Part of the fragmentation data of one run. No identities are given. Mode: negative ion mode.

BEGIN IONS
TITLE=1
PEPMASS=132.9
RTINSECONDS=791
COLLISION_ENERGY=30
132.9 100
99.9 4
62.5 3
END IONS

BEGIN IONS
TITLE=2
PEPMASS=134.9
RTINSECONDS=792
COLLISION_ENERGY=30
134.9 100
110.2 3
87.0 3
75.8 3
END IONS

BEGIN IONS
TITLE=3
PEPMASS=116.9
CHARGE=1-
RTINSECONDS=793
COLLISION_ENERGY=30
116.9 100
99.9 25
90.0 3
54.3 3
END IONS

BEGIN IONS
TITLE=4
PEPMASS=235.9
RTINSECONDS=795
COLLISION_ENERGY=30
211.4 52
169.3 35
162.1 43
114.2 34
103.9 100
87.9 56
63.0 42
51.8 47
END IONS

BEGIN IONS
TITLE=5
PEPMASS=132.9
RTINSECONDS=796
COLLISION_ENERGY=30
132.9 100
105.9 3
74.9 5
71.3 4
50.3 3
END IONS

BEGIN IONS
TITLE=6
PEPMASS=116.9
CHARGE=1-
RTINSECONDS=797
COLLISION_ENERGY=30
117.0 3
116.9 100
99.9 24
90.8 3
72.1 3
63.4 3
53.2 2
END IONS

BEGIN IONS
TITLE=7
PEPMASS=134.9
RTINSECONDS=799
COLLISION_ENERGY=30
134.9 100
126.0 3
80.8 3
80.0 3
59.7 4
END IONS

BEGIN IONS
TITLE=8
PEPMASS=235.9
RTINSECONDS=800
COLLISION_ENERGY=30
182.9 46
106.9 55
103.9 100
102.9 67
89.3 44
83.6 45
81.4 52
67.5 45
62.9 45
END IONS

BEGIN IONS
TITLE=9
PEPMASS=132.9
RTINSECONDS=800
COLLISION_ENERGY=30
132.9 100
119.8 4
105.4 3
70.7 4
60.3 3
50.4 3
END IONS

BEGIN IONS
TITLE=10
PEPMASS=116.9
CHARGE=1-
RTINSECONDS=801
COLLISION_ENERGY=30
116.9 100
99.9 25
81.4 3
69.3 3
64.1 3
54.4 2
53.3 2
END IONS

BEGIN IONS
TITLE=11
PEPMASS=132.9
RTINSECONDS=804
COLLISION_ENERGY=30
132.9 3
132.9 100
85.2 4
82.6 3
73.0 3
67.3 3
63.6 3
END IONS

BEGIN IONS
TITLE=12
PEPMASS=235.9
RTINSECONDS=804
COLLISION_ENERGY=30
166.1 43
146.9 72
106.9 54
103.9 100
81.2 46
79.9 48
73.0 45
END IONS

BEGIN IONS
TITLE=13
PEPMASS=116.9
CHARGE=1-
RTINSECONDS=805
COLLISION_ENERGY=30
116.9 100
100.2 3
99.9 28
74.8 4
END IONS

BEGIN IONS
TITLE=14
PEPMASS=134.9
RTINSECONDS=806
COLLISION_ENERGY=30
134.9 100
91.7 3
73.3 3
54.0 3
50.7 3
END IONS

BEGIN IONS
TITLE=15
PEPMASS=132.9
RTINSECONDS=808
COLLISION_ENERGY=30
132.9 100
113.7 4
80.9 4
78.9 3
74.8 3
61.3 4
52.7 3
END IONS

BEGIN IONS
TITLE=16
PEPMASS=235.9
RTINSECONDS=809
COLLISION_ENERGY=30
211.4 84
205.9 45
173.8 53
106.9 47
103.9 100
102.9 79
97.2 46
83.7 42
71.8 54
71.0 43
59.2 45
52.1 40
END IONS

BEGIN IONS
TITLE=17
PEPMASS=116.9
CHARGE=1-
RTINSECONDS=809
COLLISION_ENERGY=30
116.9 100
99.9 25
91.4 3
80.2 3
60.2 3
59.1 3
58.2 3
55.6 3
53.9 3
END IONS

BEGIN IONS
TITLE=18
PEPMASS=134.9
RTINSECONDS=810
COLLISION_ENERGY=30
134.9 3
134.9 100
121.6 3
117.6 4
110.5 3
74.2 3
73.5 3
END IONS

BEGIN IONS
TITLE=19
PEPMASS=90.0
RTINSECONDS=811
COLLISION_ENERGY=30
90.0 100
83.6 4
67.0 3
64.8 3
52.3 3
END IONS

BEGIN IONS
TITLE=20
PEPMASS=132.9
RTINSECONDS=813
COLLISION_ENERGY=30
132.9 100
92.9 3
79.5 3
77.5 3
62.2 3
59.8 3
59.5 3
59.2 3
END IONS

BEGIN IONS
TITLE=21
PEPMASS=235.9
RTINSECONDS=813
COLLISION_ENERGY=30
103.9 100
102.9 42
101.9 47
65.2 39
END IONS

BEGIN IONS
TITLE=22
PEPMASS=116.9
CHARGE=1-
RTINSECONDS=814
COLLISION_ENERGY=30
116.9 100
111.3 3
99.9 31
97.7 3
84.4 3
69.4 3
67.5 4
51.0 3
END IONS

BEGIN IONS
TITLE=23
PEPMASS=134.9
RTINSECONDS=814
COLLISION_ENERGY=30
134.9 100
91.9 3
76.9 3
61.2 3
53.6 3
END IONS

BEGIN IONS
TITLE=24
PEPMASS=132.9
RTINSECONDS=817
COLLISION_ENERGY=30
132.9 100
84.3 3
79.6 3
72.8 3
57.4 3
55.4 3
53.8 3
END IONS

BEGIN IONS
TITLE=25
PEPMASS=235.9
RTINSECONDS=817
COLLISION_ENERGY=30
211.4 94
123.9 49
106.9 43
103.9 100
102.9 45
102.9 42
87.9 50
78.2 35
74.7 42
END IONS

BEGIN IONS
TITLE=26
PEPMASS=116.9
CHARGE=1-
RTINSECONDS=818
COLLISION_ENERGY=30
116.9 100
114.4 3
99.9 25
94.8 3
85.5 3
54.6 3
50.9 3
END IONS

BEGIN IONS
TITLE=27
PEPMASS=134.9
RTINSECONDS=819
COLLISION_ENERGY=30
134.9 100
126.2 3
108.0 3
65.1 3
59.1 4
END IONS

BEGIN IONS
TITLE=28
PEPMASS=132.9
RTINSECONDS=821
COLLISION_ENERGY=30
132.9 100
98.6 3
97.1 3
81.1 3
69.7 3
52.6 3
END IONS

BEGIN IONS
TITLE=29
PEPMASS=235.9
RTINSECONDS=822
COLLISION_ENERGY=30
226.0 45
211.4 62
207.0 53
171.8 47
146.9 63
123.9 60
103.9 100
71.0 48
59.2 44
END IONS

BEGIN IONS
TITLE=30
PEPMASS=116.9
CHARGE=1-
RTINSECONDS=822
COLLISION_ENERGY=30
116.9 100
107.4 2
99.9 24
70.6 3
69.6 3
63.0 2
END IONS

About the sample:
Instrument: Thermo Q Exactive HF hybrid Orbitrap
Study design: HEK293T cells transfected with GFP or SCCPDH-Myc were treated with DMSO or the CF corrector VX-445 to probe the off-target SCCPDH. Untargeted metabolomics tests whether SCCPDH overexpression alters amino acid metabolism and whether VX-445 gives opposite changes.
Run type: pooled QC
Run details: chromatography: HILIC; XBridge BEH Amide (100 x 2.1mm,2.5um); material: HEK cells
Data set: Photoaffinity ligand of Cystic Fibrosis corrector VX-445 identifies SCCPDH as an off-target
